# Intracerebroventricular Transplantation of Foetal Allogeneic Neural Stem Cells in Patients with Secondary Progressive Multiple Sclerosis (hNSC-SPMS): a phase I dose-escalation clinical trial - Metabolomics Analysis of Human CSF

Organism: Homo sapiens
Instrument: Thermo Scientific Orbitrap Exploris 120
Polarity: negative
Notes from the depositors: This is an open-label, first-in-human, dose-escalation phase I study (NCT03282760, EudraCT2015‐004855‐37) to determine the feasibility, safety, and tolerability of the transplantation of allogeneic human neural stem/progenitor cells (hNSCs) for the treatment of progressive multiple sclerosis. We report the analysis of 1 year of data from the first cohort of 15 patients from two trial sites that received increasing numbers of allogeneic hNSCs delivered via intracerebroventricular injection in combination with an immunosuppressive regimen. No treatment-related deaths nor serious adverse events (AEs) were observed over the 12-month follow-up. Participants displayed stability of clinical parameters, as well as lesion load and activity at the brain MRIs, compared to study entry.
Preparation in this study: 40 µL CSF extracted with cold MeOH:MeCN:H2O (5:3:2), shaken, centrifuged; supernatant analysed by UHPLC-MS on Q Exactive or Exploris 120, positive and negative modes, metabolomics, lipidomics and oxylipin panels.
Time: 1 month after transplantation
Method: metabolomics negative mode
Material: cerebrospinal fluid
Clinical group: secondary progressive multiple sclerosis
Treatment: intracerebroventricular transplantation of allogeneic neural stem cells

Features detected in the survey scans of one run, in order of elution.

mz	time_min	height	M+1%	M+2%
361.0632	2.13	1.1e6	-	-
316.0572	2.13	7.2e5	-	-
195.1390	2.14	6.3e5	-	-
263.0597	2.14	1.1e6	-	-
671.0998	2.14	9.3e5	69	-
411.1696	2.14	6.2e5	-	-
335.1174	2.14	4.0e5	-	-
329.2884	2.14	3.4e5	-	-
433.0118	2.14	3.1e5	-	-
225.7959	2.14	2.5e5	-	-
368.2651	2.14	2.2e5	-	-
357.2466	2.14	1.9e5	-	-
846.6227	2.14	1.9e5	-	-
530.0495	2.15	1.0e6	-	-
203.1077	2.15	3.2e5	-	-
501.0513	2.15	3.0e5	-	-
245.8450	2.15	2.6e5	-	-
147.9465	2.15	2.4e5	-	-
247.8429	2.15	2.3e5	-	-
377.2996	2.15	2.3e5	-	-
201.9061	2.15	2.1e5	-	-
158.9391	2.15	1.7e5	-	-
156.9123	2.15	2.3e5	-	-
149.0608	2.15	2.0e5	-	-
438.0202	2.15	1.9e5	-	-
259.1191	2.15	1.8e5	-	-
371.2439	2.16	1.4e6	-	-
169.1234	2.16	1.3e6	14	-
136.8631	2.16	4.9e5	-	-
411.0012	2.16	4.3e5	-	-
249.1497	2.16	3.3e5	-	-
146.9659	2.16	2.6e5	-	-
467.2321	2.16	5.9e5	-	-
443.1958	2.16	4.1e5	-	-
412.9983	2.16	2.1e5	-	-
161.9136	2.16	1.6e5	-	-
277.0334	2.17	1.0e6	-	-
461.1161	2.17	8.1e5	33	-
409.1904	2.17	4.8e5	-	-
366.1633	2.17	4.2e5	-	-
417.2679	2.17	2.5e5	-	-
125.9001	2.17	2.4e5	-	-
615.2019	2.17	1.9e5	-	-
281.2487	2.17	1.8e5	-	-
207.1390	2.17	4.8e5	-	-
169.0170	2.17	3.3e5	-	-
103.0401	2.17	3.0e5	-	-
685.1516	2.17	2.2e5	-	-
534.3545	2.17	2.2e5	-	-
369.3011	2.17	1.8e5	-	-
444.1424	2.17	1.5e5	-	-
160.0377	2.17	1.3e5	-	-
562.9973	2.18	9.5e5	-	-
283.1089	2.18	5.0e5	-	-
256.2364	2.18	3.4e5	-	-
528.0704	2.18	3.1e5	-	-
670.1753	2.18	2.6e5	-	-
237.0440	2.18	2.3e5	-	-
745.1181	2.18	2.2e5	-	-
93.0206	2.18	1.8e5	-	-
463.3283	2.18	1.0e6	-	-
564.9943	2.18	5.4e5	-	-
421.3091	2.18	3.3e5	-	-
225.1108	2.18	2.8e5	-	-
101.0244	2.18	2.2e5	-	-
446.1704	2.19	1.0e6	20	-
503.0305	2.19	6.9e5	-	-
383.1747	2.19	6.9e5	-	-
456.2032	2.19	6.3e5	-	-
565.3961	2.19	5.4e5	-	-
311.1173	2.19	2.8e5	-	-
150.9889	2.19	2.2e5	-	-
503.1628	2.19	1.6e5	-	-
457.1572	2.19	1.4e6	-	-
375.0599	2.19	8.6e5	-	-
435.0819	2.19	7.9e5	-	-
168.0197	2.19	6.1e5	-	-
136.8632	2.19	5.1e5	-	-
357.0681	2.19	4.3e5	-	-
669.1750	2.19	4.2e5	-	-
379.0503	2.19	3.8e5	-	-
429.1802	2.19	3.8e5	-	-
503.0693	2.19	2.7e5	-	-
745.1380	2.19	2.4e5	-	-
429.0468	2.19	2.2e5	-	-
393.0708	2.19	2.0e5	-	-
614.3581	2.19	2.0e5	-	-
525.0413	2.19	1.9e5	-	-
301.0408	2.19	1.9e5	-	-
506.1371	2.19	1.7e5	-	-
87.0088	2.19	1.6e5	-	-
359.2623	2.19	1.6e5	-	-
505.0515	2.19	1.6e5	-	-
490.9991	2.19	1.1e5	-	-
74.0248	2.19	8.2e4	-	-
335.0032	2.19	1.3e6	-	-
282.9948	2.19	6.8e5	-	-
587.2206	2.19	6.7e5	-	-
896.1544	2.19	3.8e5	-	-
391.0911	2.19	2.6e5	-	-
805.1040	2.19	2.1e5	-	-
507.0310	2.19	1.9e5	-	-
479.1179	2.19	1.8e5	-	-
171.8310	2.19	1.6e5	-	-
731.0663	2.19	1.5e5	-	-
617.4822	2.19	1.4e5	-	-
409.1362	2.20	2.9e5	-	-
316.0571	2.20	2.7e5	-	-
445.2808	2.20	2.4e5	-	-
358.0131	2.20	1.5e5	-	-
132.9002	2.20	1.2e5	-	-
509.0644	2.20	1.2e6	27	-
392.3094	2.20	7.8e5	-	-
803.1059	2.20	3.9e5	-	-
387.1250	2.20	3.5e5	-	-
277.1809	2.20	3.5e5	-	-
821.1165	2.20	2.9e5	53	-
431.3376	2.20	2.6e5	-	-
535.4023	2.20	2.2e5	-	-
343.2674	2.20	2.2e5	-	-
334.1373	2.20	2.1e5	-	-
463.1130	2.20	1.9e5	-	-
594.3754	2.20	1.8e5	-	-
381.1953	2.20	1.5e5	-	-
347.0938	2.20	1.2e5	-	-
412.1709	2.20	9.0e4	-	-
894.1564	2.21	6.1e5	-	-
247.0439	2.21	2.7e5	-	-
253.1808	2.21	2.3e5	-	-
251.0960	2.21	2.2e5	-	-
427.1821	2.21	1.8e5	-	-
179.0563	2.21	1.5e5	-	-
671.1729	2.21	1.2e5	-	-
227.2017	2.21	1.2e5	-	-
363.1850	2.21	1.0e5	-	-
161.0458	2.21	8.8e5	-	-
375.0787	2.21	7.9e5	-	-
194.0822	2.21	6.5e5	-	-
315.0214	2.21	5.3e5	-	-
119.9470	2.21	2.7e5	-	-
408.2690	2.21	2.2e5	-	-
372.2939	2.21	1.5e5	-	-
744.1395	2.21	1.5e5	-	-
859.0917	2.21	1.1e5	-	-
115.0037	2.21	1.0e5	-	-
185.1184	2.21	9.8e4	-	-
256.8464	2.21	8.9e4	-	-
155.8656	2.21	8.2e4	-	-
417.3406	2.22	1.3e6	21	-
313.2384	2.22	1.1e6	-	-
327.2178	2.22	9.5e5	20	-
283.2643	2.22	8.2e5	-	-
403.2886	2.22	7.5e5	23	-
519.3907	2.22	7.4e5	29	-
449.2945	2.22	4.8e5	-	-
473.3850	2.22	4.4e5	-	-
253.2173	2.22	3.6e5	-	-
804.1062	2.22	2.9e5	-	-
501.4160	2.22	2.4e5	-	-
241.2172	2.22	2.1e5	-	-
348.2033	2.22	2.0e5	-	-
445.0846	2.22	1.6e5	-	-
653.3581	2.22	1.2e5	-	-
549.2898	2.22	1.1e5	-	-
66.0098	2.22	1.1e5	-	-
857.0921	2.22	9.6e4	-	-
353.2062	2.22	8.5e4	-	-
434.9908	2.22	8.3e4	-	-
313.0965	2.22	1.2e6	-	-
367.2153	2.22	8.2e5	19	-
136.8917	2.22	7.1e5	-	-
417.3222	2.22	5.8e5	-	-
253.0755	2.22	2.4e5	-	-
94.9251	2.22	2.0e5	-	-
403.3247	2.22	1.9e5	-	-
352.2016	2.22	1.9e5	-	-
421.2991	2.22	1.7e5	-	-
806.1038	2.22	1.6e5	-	-
521.2196	2.22	1.6e5	-	-
129.0557	2.22	1.5e5	-	-
451.2914	2.22	1.4e5	-	-
153.8686	2.22	1.2e5	-	-
585.5283	2.22	1.2e5	-	-
522.1377	2.22	9.5e4	-	-
112.9225	2.22	8.0e4	-	-
656.1594	2.22	7.6e4	-	-
241.1809	2.23	7.1e5	-	-
893.1560	2.23	7.0e5	-	-
306.1967	2.23	6.6e5	32	-
311.0629	2.23	6.1e5	-	-
895.1546	2.23	4.6e5	-	-
302.0223	2.23	4.2e5	-	-
432.0318	2.23	3.7e5	-	-
465.3072	2.23	3.3e5	-	-
146.9659	2.23	3.0e5	-	-
279.1965	2.23	2.9e5	-	-
381.0295	2.23	2.5e5	-	-
284.9743	2.23	2.2e5	-	-
343.2490	2.23	1.5e5	-	-
137.8919	2.23	1.3e5	-	-
342.1728	2.23	1.3e5	-	-
481.3022	2.23	8.6e4	-	-
539.3261	2.23	8.2e4	-	-
391.0194	2.23	1.1e6	25	-
517.0462	2.23	1.1e6	33	46
283.1551	2.23	8.0e5	-	-
463.0590	2.23	5.9e5	32	-
352.2066	2.23	5.0e5	-	-
451.0398	2.23	3.7e5	-	-
544.0651	2.23	3.0e5	31	-
377.0037	2.23	2.9e5	-	-
426.1870	2.23	2.8e5	-	-
318.9798	2.23	2.4e5	-	-
385.2599	2.23	2.3e5	-	-
339.2360	2.23	1.3e5	-	-
269.2487	2.23	1.1e5	-	-
448.1671	2.23	1.0e5	-	-
146.0347	2.23	9.2e4	-	-
138.8602	2.23	8.0e4	-	-
147.0187	2.23	7.0e4	-	-
311.2228	2.23	9.4e5	23	-
225.0076	2.23	9.1e5	-	-
405.2858	2.23	7.8e5	23	-
225.1496	2.23	7.2e5	-	-
307.1944	2.23	6.4e5	-	-
342.1774	2.23	1.9e5	-	-
155.8742	2.23	1.7e5	-	-
275.0543	2.23	1.7e5	-	-
174.8872	2.23	1.4e5	-	-
817.1578	2.23	1.1e5	-	-
271.2278	2.23	1.0e5	-	-
157.0870	2.23	1.0e5	-	-
240.0229	2.24	8.3e5	-	-
255.1966	2.24	2.8e5	-	-
226.0071	2.24	2.6e5	-	-
385.0817	2.24	2.3e5	-	-
381.2412	2.24	2.1e5	-	-
441.2630	2.24	2.1e5	-	-
331.0505	2.24	2.0e5	-	-
702.5970	2.24	1.4e5	-	-
931.1301	2.24	1.2e5	-	-
363.1846	2.24	1.1e5	-	-
222.1249	2.24	1.0e5	-	-
215.0329	2.24	9.3e4	-	-
339.1789	2.24	6.1e5	-	-
563.3806	2.24	5.9e5	-	-
83.0502	2.24	5.8e5	-	-
435.0820	2.24	4.7e5	-	-
449.0979	2.24	3.3e5	-	-
259.1191	2.24	3.0e5	-	-
368.2656	2.24	2.4e5	-	-
429.0473	2.24	2.1e5	-	-
216.8538	2.24	1.8e5	-	-
160.9355	2.24	1.7e5	-	-
421.2810	2.24	1.0e5	-	-
183.1390	2.25	5.5e5	-	-
155.0017	2.25	2.3e5	-	-
134.0472	2.25	1.1e5	-	-
121.9440	2.25	1.0e5	-	-
127.8974	2.25	1.0e5	-	-
226.1531	2.25	9.7e4	-	-
645.1306	2.25	9.6e4	-	-
243.1966	2.25	6.3e5	-	-
451.0227	2.25	3.6e5	-	-
577.0492	2.25	2.9e5	-	-
302.9850	2.26	5.6e5	-	-
377.0213	2.26	4.1e5	-	-
525.2013	2.26	3.5e5	-	-
301.0410	2.26	1.1e6	-	-
225.0620	2.26	7.0e5	-	-
405.3044	2.26	4.6e5	-	-
536.3811	2.26	4.2e5	-	-
312.1722	2.26	4.0e5	-	-
403.2701	2.26	2.8e5	-	-
588.3418	2.26	2.2e5	-	-
374.0441	2.27	1.3e6	-	-
375.0421	2.27	1.2e6	-	-
343.1709	2.27	7.5e5	-	-
379.2160	2.27	5.9e5	-	-
528.0704	2.27	5.8e5	-	-
167.8367	2.27	5.7e5	-	-
125.9000	2.27	4.0e5	-	-
454.2738	2.27	4.0e5	-	-
575.0701	2.27	3.7e5	-	-
135.8948	2.27	3.2e5	-	-
136.8631	2.27	8.5e5	-	-
123.9021	2.27	7.9e5	-	-
134.8661	2.27	7.1e5	-	-
433.0297	2.27	5.2e5	-	-
446.2422	2.27	4.6e5	-	-
512.0388	2.27	3.1e5	-	-
201.9061	2.27	2.6e5	-	-
230.9454	2.27	2.5e5	-	-
579.4119	2.28	1.2e6	37	-
275.0364	2.28	3.5e5	-	-
103.0401	2.28	2.9e5	-	-
426.1877	2.28	2.6e5	-	-
743.1389	2.28	1.1e6	57	-
471.0795	2.28	1.1e6	-	-
507.0123	2.28	9.5e5	-	-
581.1040	2.28	8.1e5	-	-
226.9869	2.28	7.7e5	-	-
509.0101	2.28	6.7e5	-	-
432.0822	2.28	6.0e5	-	-
503.0688	2.28	4.9e5	-	-
581.0501	2.28	3.5e5	-	-
223.7982	2.28	1.9e5	-	-
479.1082	2.29	5.1e5	-	-
685.1157	2.29	2.0e5	-	-
118.9695	2.29	1.9e5	-	-
261.9847	2.29	1.8e5	-	-
277.0332	2.29	1.7e5	-	-
804.1064	2.29	1.7e5	-	-
505.0514	2.29	7.2e5	-	-
136.8632	2.29	5.9e5	-	-
311.0630	2.29	3.6e5	-	-
161.0456	2.29	2.5e5	-	-
101.0244	2.29	2.1e5	-	-
525.0591	2.29	1.9e5	-	-
161.9136	2.29	1.7e5	-	-
127.8973	2.29	1.4e5	-	-
301.0059	2.30	9.1e5	-	-
628.1461	2.30	8.1e5	-	-
595.1020	2.30	8.0e5	40	32
730.1423	2.30	7.7e5	-	-
463.0591	2.30	6.9e5	-	-
593.1223	2.30	6.2e5	49	101
282.9950	2.30	6.1e5	-	-
523.0621	2.30	6.0e5	-	-
391.0194	2.30	4.3e5	-	-
243.0356	2.30	4.0e5	-	-
945.1828	2.30	3.3e5	-	-
944.1846	2.30	2.5e5	-	-
74.9908	2.30	2.4e5	-	-
745.1181	2.30	2.2e5	-	-
298.1563	2.30	1.4e5	-	-
361.0808	2.30	1.3e6	-	-
387.0972	2.30	1.0e6	-	-
463.0954	2.30	1.0e6	32	-
356.0844	2.30	7.0e5	-	-
357.0137	2.30	7.0e5	-	-
242.0385	2.30	5.4e5	-	-
619.2830	2.30	5.0e5	-	-
376.0741	2.30	4.7e5	-	-
167.0201	2.30	3.7e5	-	-
367.1254	2.30	3.0e5	-	-
89.0420	2.30	2.8e5	-	-
732.1395	2.30	2.3e5	-	-
266.1513	2.30	1.2e5	-	-
226.0072	2.30	8.9e4	-	-
317.0723	2.31	1.1e6	-	-
597.1171	2.31	2.1e5	-	-
805.1049	2.31	1.6e5	-	-
617.1015	2.31	1.3e5	-	-
662.0561	2.31	9.4e5	53	-
271.2279	2.31	7.5e5	23	-
943.1844	2.31	2.8e5	-	-
930.1330	2.31	2.3e5	-	-
946.1836	2.31	2.1e5	-	-
103.0037	2.31	1.8e5	-	-
896.1547	2.31	1.7e5	73	-
732.1161	2.31	1.5e5	-	-
160.0377	2.31	1.2e5	-	-
729.1418	2.32	1.2e6	-	-
731.1397	2.32	4.8e5	-	-
602.0569	2.32	4.7e5	-	-
670.1210	2.32	3.0e5	55	-
329.2883	2.32	2.6e5	-	-
629.1442	2.32	2.0e5	-	-
713.0143	2.32	1.7e5	-	-
579.0704	2.32	1.3e5	-	-
709.0927	2.32	1.3e5	-	-
156.9123	2.32	1.1e5	-	-
269.2122	2.32	5.4e5	-	-
705.0970	2.32	4.8e5	54	62
669.1208	2.32	4.2e5	-	-
413.0154	2.32	3.8e5	-	-
377.0388	2.32	3.0e5	-	-
418.3442	2.32	2.1e5	-	-
165.0192	2.32	1.4e5	-	-
215.0328	2.32	1.3e5	-	-
655.0683	2.32	1.3e5	-	-
283.0495	2.32	3.5e5	-	-
392.3176	2.32	2.1e5	-	-
426.3222	2.32	1.8e5	-	-
344.1746	2.32	1.6e5	-	-
377.2991	2.32	1.5e5	-	-
381.1955	2.32	1.5e5	-	-
253.2173	2.32	1.5e5	-	-
953.1217	2.32	1.4e5	-	-
479.1180	2.32	1.3e5	-	-
443.1956	2.32	1.2e5	-	-
535.4129	2.32	1.1e5	-	-
929.1326	2.33	2.0e5	-	-
352.2065	2.33	1.5e5	-	-
402.2779	2.33	1.3e5	-	-
527.4502	2.33	9.7e4	-	-
806.1045	2.33	9.0e4	-	-
539.3258	2.33	8.2e4	-	-
445.0847	2.33	1.0e6	36	-
